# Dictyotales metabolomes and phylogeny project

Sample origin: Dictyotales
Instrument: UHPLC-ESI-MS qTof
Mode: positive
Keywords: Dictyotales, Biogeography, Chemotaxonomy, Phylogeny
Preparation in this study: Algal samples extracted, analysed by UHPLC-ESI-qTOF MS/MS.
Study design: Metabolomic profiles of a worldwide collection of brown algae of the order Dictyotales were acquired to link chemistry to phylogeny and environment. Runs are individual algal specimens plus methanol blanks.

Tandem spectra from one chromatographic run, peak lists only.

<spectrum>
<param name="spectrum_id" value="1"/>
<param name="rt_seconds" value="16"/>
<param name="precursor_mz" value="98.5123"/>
<masses>55.9370 56.9436 57.0679 69.0336 72.9392 79.0537 80.9443 87.0040 90.9471 95.9509 96.0083 97.0105</masses>
<heights>46 31 51 31 100 40 26 31 26 63 51 71</heights>
</spectrum>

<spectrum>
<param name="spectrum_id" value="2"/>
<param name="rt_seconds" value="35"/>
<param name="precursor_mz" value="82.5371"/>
<masses>55.9356 56.9648 71.0291 77.0078</masses>
<heights>67 100 12 79</heights>
</spectrum>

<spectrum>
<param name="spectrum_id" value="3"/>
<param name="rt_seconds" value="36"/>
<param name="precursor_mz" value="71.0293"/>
<masses>49.9876 58.9905 58.9984 59.5221 59.9747 60.1338 62.0271 67.9980 68.0061 68.5274 68.9938 69.4957 69.5254 71.0285</masses>
<heights>16 44 100 16 30 16 26 8 32 54 9 15 15 58</heights>
</spectrum>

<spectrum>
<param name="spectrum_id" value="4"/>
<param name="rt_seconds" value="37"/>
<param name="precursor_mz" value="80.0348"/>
<masses>56.9316 56.9647 58.9977 77.0093 78.0076 80.0330</masses>
<heights>8 100 18 23 8 8</heights>
</spectrum>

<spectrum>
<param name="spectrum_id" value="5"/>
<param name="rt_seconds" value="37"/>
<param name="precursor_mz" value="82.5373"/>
<masses>49.9876 55.9323 56.9651 57.9362 58.0487 58.9983 59.9992 71.0293 71.9518 72.0270 74.0120 77.0085 78.0100 79.0057 79.0183 79.0561 80.0337 81.0306</masses>
<heights>7 11 100 7 7 36 11 17 16 8 7 54 17 28 10 7 24 8</heights>
</spectrum>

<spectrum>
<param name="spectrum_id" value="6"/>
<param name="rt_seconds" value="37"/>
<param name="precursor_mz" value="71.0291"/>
<masses>53.0209 58.9974 59.5217 60.5193 65.4271 68.5268 69.0483 69.1099 69.5276 71.0292</masses>
<heights>6 100 23 8 7 73 16 6 10 37</heights>
</spectrum>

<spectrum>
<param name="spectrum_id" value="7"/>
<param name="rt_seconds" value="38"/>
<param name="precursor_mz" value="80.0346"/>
<masses>53.9980 56.9651 71.0303 77.0084 78.0360</masses>
<heights>28 100 11 65 12</heights>
</spectrum>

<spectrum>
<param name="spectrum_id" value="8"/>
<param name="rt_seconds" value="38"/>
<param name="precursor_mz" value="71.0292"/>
<masses>55.0406 58.9965 59.5218 60.1131 61.5101 67.9999 68.5037 68.5269 68.9952 69.0298 71.0292</masses>
<heights>13 71 14 14 46 10 11 100 27 14 64</heights>
</spectrum>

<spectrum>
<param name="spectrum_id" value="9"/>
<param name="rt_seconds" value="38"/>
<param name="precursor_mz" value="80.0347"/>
<masses>44.9761 56.0232 56.9641 58.9945 63.9977 77.0055 80.0359</masses>
<heights>22 30 65 35 43 68 100</heights>
</spectrum>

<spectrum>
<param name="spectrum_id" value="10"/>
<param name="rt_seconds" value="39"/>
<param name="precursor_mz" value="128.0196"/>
<masses>71.9521 84.9608 86.9933 100.0250 105.0042 106.0054 107.0014 118.0354 119.0360 120.9796 123.0142 124.0149 125.0123 128.0188</masses>
<heights>2 5 4 6 16 3 3 28 3 6 100 11 6 4</heights>
</spectrum>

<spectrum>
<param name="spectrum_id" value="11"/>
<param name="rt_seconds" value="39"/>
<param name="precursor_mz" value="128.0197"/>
<masses>56.9636 71.9545 84.9597 86.9918 102.9707 105.0022 107.0022 107.9672 118.0354 119.0381 120.0319 120.9747 120.9826 123.0137 124.0154 125.0107</masses>
<heights>5 4 5 4 3 8 3 3 34 7 6 2 3 100 15 10</heights>
</spectrum>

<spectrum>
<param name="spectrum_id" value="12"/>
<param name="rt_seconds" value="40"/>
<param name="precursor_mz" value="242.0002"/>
<masses>84.9598 98.9742 102.9731 106.9516 107.9764 123.0135 123.0195 126.9717 126.9794 134.9966 136.9973 138.9906 144.9858 145.9900 152.9759 153.0099 154.0090 155.0067 155.0180 158.9643 162.9928 163.9929 164.9924 181.0041 182.0052 183.0027 190.9895 191.9861 195.0215 217.0351 218.9851 219.0774 219.9856 220.9831 221.0851 234.9649</masses>
<heights>7 6 5 11 5 4 4 4 4 11 3 4 6 3 3 36 13 12 6 4 76 16 8 13 7 5 20 7 4 4 100 6 22 25 3 5</heights>
</spectrum>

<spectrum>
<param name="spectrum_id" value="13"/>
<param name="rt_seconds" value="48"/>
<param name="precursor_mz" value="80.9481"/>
<masses>44.9720 44.9793 46.9741 46.9952 48.9906 61.0103 62.0192 62.9905 63.0057 63.9978 64.0149 64.9969 65.0080 65.9939 79.0206 80.9462</masses>
<heights>11 37 7 97 23 14 12 22 9 100 14 7 9 23 61 6</heights>
</spectrum>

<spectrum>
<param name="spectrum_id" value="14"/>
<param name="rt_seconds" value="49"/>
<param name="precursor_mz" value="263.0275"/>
<masses>80.9479 82.9447 85.0283 99.0439 112.0832 114.0683 118.0902 119.0915 135.9702 159.0895 163.0037 165.0444 195.0632 201.0174 205.0691 206.0700 206.2542 206.8115 227.0495 261.1352</masses>
<heights>100 25 3 3 4 2 2 2 2 3 3 3 3 2 84 4 2 2 3 7</heights>
</spectrum>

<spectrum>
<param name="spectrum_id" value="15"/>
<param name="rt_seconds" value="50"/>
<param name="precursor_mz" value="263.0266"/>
<masses>80.9477 82.9447 85.0262 88.0775 107.9061 111.0793 118.0864 136.0726 144.1048 148.9825 169.0539 171.9771 177.0519 184.0603 205.0688 205.1552 205.9702 206.0698 206.0803 216.0398 234.0744 261.1402</masses>
<heights>100 21 3 4 3 3 4 2 2 3 2 3 2 3 67 3 3 6 5 4 2 5</heights>
</spectrum>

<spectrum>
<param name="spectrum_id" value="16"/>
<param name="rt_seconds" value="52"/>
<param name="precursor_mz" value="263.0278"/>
<masses>62.9827 67.0541 80.9474 81.0319 82.9456 87.0437 95.0468 101.0579 102.0560 103.0528 111.0432 113.0230 118.0634 130.1287 131.0908 136.0725 141.0517 146.1185 151.0396 159.0040 162.0780 171.9999 179.0891 203.0731 204.9116 205.0682 205.0792 205.1588 206.0715 208.0376 209.1220 227.0624 245.1563 261.0999 261.1326 261.2150</masses>
<heights>5 6 90 3 22 3 5 3 3 3 8 3 3 15 15 5 3 5 3 5 3 7 6 4 3 100 38 3 7 6 3 4 7 8 22 4</heights>
</spectrum>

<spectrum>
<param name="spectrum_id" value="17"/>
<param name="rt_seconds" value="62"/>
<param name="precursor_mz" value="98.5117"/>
<masses>55.0554 56.0491 57.0716 82.0618 82.0688 84.0453 87.0046 90.9489 95.0165 96.9947</masses>
<heights>94 71 29 32 39 29 39 100 29 35</heights>
</spectrum>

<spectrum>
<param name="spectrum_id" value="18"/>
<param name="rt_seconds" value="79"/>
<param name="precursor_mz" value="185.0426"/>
<masses>55.9347 72.9364 90.0439 90.9480 91.0548 97.9733 103.9387 108.9580 109.0297 113.9618 115.0530 115.0601 116.9703 117.9601 118.9449 123.9456 125.9606 126.9692 127.0372 131.9747 135.9896 136.9528 142.9682 146.9607 148.9630 148.9781 149.9858 153.9545 154.9619 159.9692 160.9505 171.9834 174.9878 177.9771 181.9505 183.0884</masses>
<heights>48 18 15 46 11 16 21 100 12 17 18 11 14 12 16 32 12 19 11 58 16 29 13 26 25 22 14 14 35 19 20 18 21 16 28 28</heights>
</spectrum>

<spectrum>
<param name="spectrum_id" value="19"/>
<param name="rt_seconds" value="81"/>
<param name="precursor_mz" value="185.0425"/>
<masses>55.9340 56.9440 68.0837 74.9515 84.0858 90.9476 97.9675 103.1252 105.9344 107.0842 108.9578 113.9614 123.9449 125.0226 125.9603 126.9672 126.9746 131.9764 134.9592 135.0420 136.9535 142.9668 146.9610 146.9705 148.9646 148.9728 149.9823 153.9551 154.9646 159.9711 160.9740 167.0697 177.9882 181.9504 183.0879 183.0996</masses>
<heights>35 10 17 12 9 34 8 12 8 11 100 12 16 8 21 21 15 37 9 8 38 10 24 11 10 14 26 21 21 29 8 16 10 21 19 15</heights>
</spectrum>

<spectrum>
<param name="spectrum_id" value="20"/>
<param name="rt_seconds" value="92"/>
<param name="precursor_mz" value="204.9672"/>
<masses>67.0179 79.0529 80.9430 82.0311 113.0624 118.0401 118.0646 121.0314 122.0341 123.9418 125.8806 126.9268 127.0390 128.0428 132.0822 141.0576 142.0632 143.0658 143.0737 144.0800 145.0958 146.0617 146.9629 148.9823 155.0308 155.0418 161.0111 162.0580 169.0499 170.0472 170.0568 172.1113 173.1167 179.0861 187.0227 187.0625</masses>
<heights>8 2 3 3 3 3 5 3 2 3 2 2 100 7 4 2 2 3 4 3 2 7 3 4 4 3 2 4 13 4 2 3 2 3 3 11</heights>
</spectrum>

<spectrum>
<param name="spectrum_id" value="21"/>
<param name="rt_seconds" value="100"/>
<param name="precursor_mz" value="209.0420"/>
<masses>70.0670 84.9590 95.0110 95.0865 108.0799 113.0844 120.9837 121.0354 126.9222 127.0436 131.9725 134.0092 135.0234 141.0131 145.9896 154.0710 154.0837 155.1552 158.1248 162.0596 162.7938 163.1090 164.0488 165.9533 167.9512 169.9743 174.9855 189.1322 200.0622 203.1555 203.9389 204.8847 204.9437 205.0557 207.0643 209.0437</masses>
<heights>9 7 9 7 7 10 7 8 11 11 8 8 9 12 11 13 13 9 12 22 9 7 7 8 7 7 14 10 10 11 11 8 12 12 8 100</heights>
</spectrum>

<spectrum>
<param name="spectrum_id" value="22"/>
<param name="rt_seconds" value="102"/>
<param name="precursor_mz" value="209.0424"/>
<masses>67.0504 90.9486 92.0509 94.9779 99.0514 106.0035 108.9128 110.9954 114.0898 118.9598 123.0501 123.0663 127.8679 133.1021 134.0554 134.0939 139.0000 143.0338 144.9305 149.0703 156.0666 162.0558 163.8917 167.0304 167.9786 180.0951 180.8852 181.9492 183.1450 185.9652 186.1588 189.1089 190.0424 203.9323 203.9496 209.0435</masses>
<heights>15 10 28 12 23 11 9 11 29 12 25 18 9 9 23 9 28 10 11 22 16 11 11 16 11 16 10 22 9 11 20 12 16 11 18 100</heights>
</spectrum>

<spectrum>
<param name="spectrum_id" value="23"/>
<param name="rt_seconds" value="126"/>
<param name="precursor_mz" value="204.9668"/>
<masses>67.0168 80.9448 82.0041 97.0603 99.0470 101.0210 106.9783 108.9426 108.9581 109.9641 113.0596 116.9660 116.9859 125.9625 126.9695 127.0399 128.0395 129.0242 131.9711 132.9667 133.0284 133.0725 133.0847 139.0353 143.0394 148.9775 159.1151 165.0044 168.9887 169.0483 174.0045 176.9700 178.0448 187.0595 191.9749 192.1146</masses>
<heights>25 12 11 18 11 10 16 11 11 21 24 12 10 19 18 100 9 44 10 19 15 9 17 12 23 19 16 18 34 12 16 10 15 13 10 23</heights>
</spectrum>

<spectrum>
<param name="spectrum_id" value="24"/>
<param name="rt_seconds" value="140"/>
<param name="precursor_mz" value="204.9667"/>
<masses>68.9977 101.0582 105.0684 105.9340 106.9785 107.0502 108.9583 112.0151 112.9727 116.9703 118.0343 119.0350 119.9522 125.9616 125.9667 127.0384 129.0195 131.9730 139.9822 143.0688 145.0591 148.9761 148.9819 151.9882 155.0853 157.0513 159.1026 167.0209 170.0605 174.9854 180.0216 183.9821 185.0584 191.0172 195.9908 202.9537</masses>
<heights>11 17 20 10 14 8 16 17 10 27 29 33 10 11 19 100 11 11 12 11 10 12 12 15 14 10 19 8 8 14 9 12 16 8 11 16</heights>
</spectrum>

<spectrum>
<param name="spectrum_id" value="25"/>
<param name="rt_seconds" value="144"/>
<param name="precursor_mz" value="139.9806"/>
<masses>55.9363 56.9653 63.9435 78.9493 79.9488 80.9456 83.9309 90.9461 90.9517 93.0694 95.0516 97.0067 98.9587 105.0454 108.9584 114.9711 115.9694 115.9759 116.9666 117.0293 117.9195 117.9677 118.9420 118.9625 121.0690 122.9706 126.9329 126.9706 131.9536 134.9778 135.9492 136.0065 136.9540 137.9534 138.0580 139.9808</masses>
<heights>2 7 11 3 5 11 3 18 10 6 2 4 6 3 12 4 5 4 100 5 6 7 5 12 2 2 4 20 3 8 5 6 5 2 3 4</heights>
</spectrum>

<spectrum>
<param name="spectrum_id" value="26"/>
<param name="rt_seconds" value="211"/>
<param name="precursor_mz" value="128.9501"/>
<masses>55.9336 56.9649 57.9358 68.9978 71.0492 71.9288 78.9973 81.0601 82.0665 84.0810 87.0904 88.0785 88.9683 90.9468 95.0197 97.0077 97.8919 98.9818 102.1115 109.0260 110.0587 116.9477 116.9648 118.0318 119.9368 119.9487 120.0208 120.9807 123.0160 123.9497 124.0188 125.0019 125.9493 125.9604 127.0405 128.9534</masses>
<heights>47 7 6 25 17 7 10 15 22 15 7 8 5 8 5 100 8 28 8 13 7 9 14 11 7 5 7 9 14 7 5 16 22 43 5 7</heights>
</spectrum>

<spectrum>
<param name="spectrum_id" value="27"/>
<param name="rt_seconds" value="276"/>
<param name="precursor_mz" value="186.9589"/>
<masses>55.9352 67.0161 72.9378 84.9616 90.9473 97.9694 105.9351 108.9592 113.0536 113.0678 117.9400 117.9807 118.9418 118.9680 123.9427 123.9482 124.9539 125.9600 126.9694 127.0386 128.0367 131.9718 133.9736 136.9532 138.9961 146.9608 148.9758 150.9588 153.9529 153.9610 154.9622 158.9920 174.9841 177.9763 181.9510 181.9607</masses>
<heights>69 21 23 21 97 33 53 100 32 21 25 16 23 23 22 20 29 94 51 34 18 39 22 22 16 36 21 30 45 31 47 22 38 29 41 18</heights>
</spectrum>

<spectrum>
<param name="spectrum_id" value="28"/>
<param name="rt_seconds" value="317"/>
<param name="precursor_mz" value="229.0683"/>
<masses>55.9338 71.9296 72.9369 84.0415 90.9486 97.0107 98.9763 108.0235 108.9585 113.9672 115.0372 118.9405 118.9448 123.9448 125.0712 125.9657 128.9525 131.9774 146.9614 146.9752 147.8213 153.0634 153.9524 154.9648 159.9654 161.0081 163.9410 179.9034 181.0960 181.9519 182.8698 195.1445 204.9701 204.9773 205.9327 215.0328</masses>
<heights>43 19 30 18 20 19 15 18 31 18 17 20 18 44 38 23 45 17 40 28 15 16 17 28 20 19 28 20 50 100 16 18 19 18 21 25</heights>
</spectrum>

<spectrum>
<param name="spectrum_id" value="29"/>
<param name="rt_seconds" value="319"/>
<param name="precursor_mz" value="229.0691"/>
<masses>55.9337 56.9647 89.9464 99.0969 99.9504 106.0487 108.9583 108.9629 116.9542 119.0832 123.9430 125.0633 125.0716 126.9702 134.0173 135.9444 136.0493 136.9533 146.9611 148.9597 148.9799 152.0211 153.9541 153.9611 154.9664 154.9799 163.9401 169.9446 181.0994 181.9501 183.1526 185.0328 186.1345 197.9309 204.9721 214.0648</masses>
<heights>21 21 57 20 16 25 32 21 22 19 31 26 15 19 18 17 29 25 87 25 17 21 21 18 38 17 23 23 60 100 16 17 17 21 27 15</heights>
</spectrum>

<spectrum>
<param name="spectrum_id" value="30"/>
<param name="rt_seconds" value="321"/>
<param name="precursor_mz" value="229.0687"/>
<masses>55.9321 72.9398 86.0608 104.9828 106.9427 108.9589 109.0984 123.9441 125.0729 125.9627 131.9741 133.0499 136.9525 140.9816 141.9579 142.9658 145.9310 146.9612 149.9878 153.9481 153.9570 154.9641 159.9754 161.0480 163.9491 169.9883 172.0285 175.0399 181.0945 181.1098 181.9502 186.9505 193.0496 204.9661 210.1371 222.9895</masses>
<heights>12 16 24 11 18 34 10 34 27 13 10 15 38 11 16 10 10 38 15 11 19 25 9 11 10 13 11 15 21 19 100 10 12 34 11 10</heights>
</spectrum>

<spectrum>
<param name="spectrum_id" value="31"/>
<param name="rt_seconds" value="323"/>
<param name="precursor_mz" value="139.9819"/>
<masses>55.9332 80.9450 81.9496 82.9421 90.9471 97.1013 98.9554 98.9798 105.0420 106.9609 108.9434 108.9598 112.9853 114.9606 114.9696 115.9732 116.9674 117.8650 117.9635 117.9711 118.9465 118.9621 120.9567 122.0608 124.9814 126.0469 126.9717 131.9482 131.9750 132.9550 133.9815 134.9719 135.9433 136.0021 136.9582 139.9819</masses>
<heights>7 18 4 3 3 2 14 3 7 3 3 6 2 3 5 14 100 5 7 2 7 9 4 3 3 5 3 6 6 3 3 7 3 8 3 5</heights>
</spectrum>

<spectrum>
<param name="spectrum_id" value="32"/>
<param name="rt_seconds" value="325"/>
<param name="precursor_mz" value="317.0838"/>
<masses>105.0711 109.0665 121.1052 125.0204 131.0818 133.1033 135.0752 136.0383 138.1055 139.0361 141.0150 147.1182 151.0072 157.0646 162.9678 164.0784 165.9411 169.0098 177.1705 179.0308 185.0441 187.0479 211.0222 211.9936 212.0247 227.9061 229.0420 241.0636 242.0714 252.0394 254.9063 285.0559 286.0917 299.9676 302.0236 317.0804</masses>
<heights>18 18 13 10 12 18 10 13 10 17 14 14 12 14 17 12 17 38 12 14 11 14 100 14 13 12 17 11 11 12 10 30 18 19 16 33</heights>
</spectrum>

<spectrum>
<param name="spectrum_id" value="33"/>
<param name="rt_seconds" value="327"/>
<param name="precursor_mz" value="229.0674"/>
<masses>56.9629 70.9785 73.9421 91.0553 98.0557 99.0420 105.9331 108.9612 115.0394 116.0127 116.9645 118.9442 120.9845 123.9580 125.0726 125.9623 128.9487 136.9515 136.9662 138.0356 146.9671 150.0751 153.9560 154.9591 154.9692 171.0277 179.9739 181.0955 181.9498 182.1019 182.9676 195.1111 196.9290 204.9465 204.9648 216.0278</masses>
<heights>15 15 18 21 15 18 19 34 67 39 15 15 32 25 18 29 25 18 19 16 68 23 41 20 23 21 18 56 100 20 22 15 15 27 18 18</heights>
</spectrum>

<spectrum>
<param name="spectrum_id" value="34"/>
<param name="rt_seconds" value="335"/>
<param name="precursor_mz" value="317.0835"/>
<masses>81.0713 85.0639 93.0719 97.0262 102.0904 105.0669 117.0696 119.0211 127.0424 128.0614 131.0888 139.0351 141.0162 141.0417 150.0185 167.0313 167.0404 169.0106 184.0326 195.0285 199.0595 209.1165 210.9005 211.0207 212.0271 225.0344 229.0327 237.1581 254.0321 257.1997 285.0606 286.0612 287.0633 290.1519 300.0574 317.0848</masses>
<heights>4 4 3 5 3 6 3 4 5 3 5 20 14 4 4 4 5 29 6 3 4 4 4 100 8 5 3 3 4 4 57 6 4 4 6 26</heights>
</spectrum>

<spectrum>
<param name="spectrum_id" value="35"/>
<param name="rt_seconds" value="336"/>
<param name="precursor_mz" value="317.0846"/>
<masses>100.9907 105.0598 115.0409 139.0324 139.0404 141.0206 159.0679 159.1144 161.0478 165.0218 167.0298 167.0408 169.0107 194.0474 209.0076 211.0235 212.0243 212.1229 213.0688 216.1600 221.0421 225.0360 229.0352 230.0447 232.9407 240.0249 241.0612 246.9983 268.9756 285.0597 285.0755 286.0536 287.0694 287.8937 289.1212 317.0853</masses>
<heights>6 6 4 8 11 23 10 4 8 5 5 10 17 4 6 100 6 5 4 6 7 13 10 9 7 9 6 4 4 56 13 6 5 12 7 26</heights>
</spectrum>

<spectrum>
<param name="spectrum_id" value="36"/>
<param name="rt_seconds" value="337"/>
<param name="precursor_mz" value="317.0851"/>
<masses>81.0697 91.0532 97.0259 105.0673 111.0131 120.9786 121.1037 131.0478 139.0407 141.0164 145.0626 148.9878 164.0394 165.0206 167.0276 167.0359 169.0099 169.9326 183.0312 187.0355 200.0629 205.9748 211.0203 212.0249 212.1235 215.9285 219.9457 225.0387 226.0236 253.0299 258.0423 285.0599 286.0247 286.0590 286.0751 317.0870</masses>
<heights>4 7 10 4 5 5 4 5 8 13 5 7 5 4 5 7 21 5 6 6 5 6 100 25 5 5 10 9 5 6 5 48 9 10 5 27</heights>
</spectrum>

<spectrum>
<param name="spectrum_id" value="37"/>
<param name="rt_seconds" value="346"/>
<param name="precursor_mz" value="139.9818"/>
<masses>56.9655 57.9322 78.9498 79.0575 80.9437 81.0686 82.9445 84.0454 90.9475 93.0695 95.0174 98.9544 99.9467 102.0449 106.9605 108.9600 109.0639 112.9843 114.9750 115.9694 116.9359 116.9653 117.8946 117.9577 117.9660 118.9460 118.9624 119.9493 119.9549 120.0450 120.9561 124.9725 131.9524 131.9761 134.9780 135.9466</masses>
<heights>3 4 3 8 26 19 16 3 12 3 3 15 3 3 8 17 3 8 4 16 5 100 3 6 11 6 3 3 4 5 4 6 14 6 22 5</heights>
</spectrum>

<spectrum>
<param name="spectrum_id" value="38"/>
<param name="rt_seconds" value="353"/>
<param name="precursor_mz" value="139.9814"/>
<masses>53.0404 57.0301 72.9382 78.9976 79.9468 80.9459 82.9328 85.9442 91.0567 95.0852 96.0517 98.9553 106.9611 108.9498 108.9577 110.9923 112.9823 114.9714 115.9695 115.9760 116.9658 117.9647 118.9623 121.0355 122.0226 126.9686 133.0096 133.0562 133.9504 133.9643 134.9762 135.9400 135.9484 136.9516 137.9856 139.9844</masses>
<heights>13 5 7 7 4 41 5 4 5 7 6 12 20 4 24 5 4 8 4 6 100 12 5 10 5 11 6 7 4 5 10 5 10 14 12 14</heights>
</spectrum>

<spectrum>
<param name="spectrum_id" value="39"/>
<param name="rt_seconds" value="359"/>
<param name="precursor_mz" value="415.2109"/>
<masses>179.9796 219.0988 220.1045 220.8072 221.1053 237.0884 237.1089 238.1107 260.1210 260.1292 373.1305</masses>
<heights>4 100 12 2 3 4 27 3 4 3 2</heights>
</spectrum>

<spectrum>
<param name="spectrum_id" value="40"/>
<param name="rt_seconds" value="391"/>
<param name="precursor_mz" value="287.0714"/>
<masses>55.0538 81.0736 96.0176 107.0893 109.0997 109.1083 114.9763 135.1151 139.0365 141.8947 150.9007 151.0834 157.0423 157.0651 167.1221 171.0283 171.0400 172.8984 172.9543 177.0880 183.1120 185.0142 188.1452 189.0461 207.1734 212.1141 220.9849 229.0503 233.0062 238.7861 240.9762 255.1225 259.2364 261.0139 263.9135 285.2157</masses>
<heights>14 17 30 25 14 23 13 15 28 20 16 17 19 13 25 100 35 18 13 13 13 18 28 16 27 21 13 21 38 14 16 14 15 15 13 14</heights>
</spectrum>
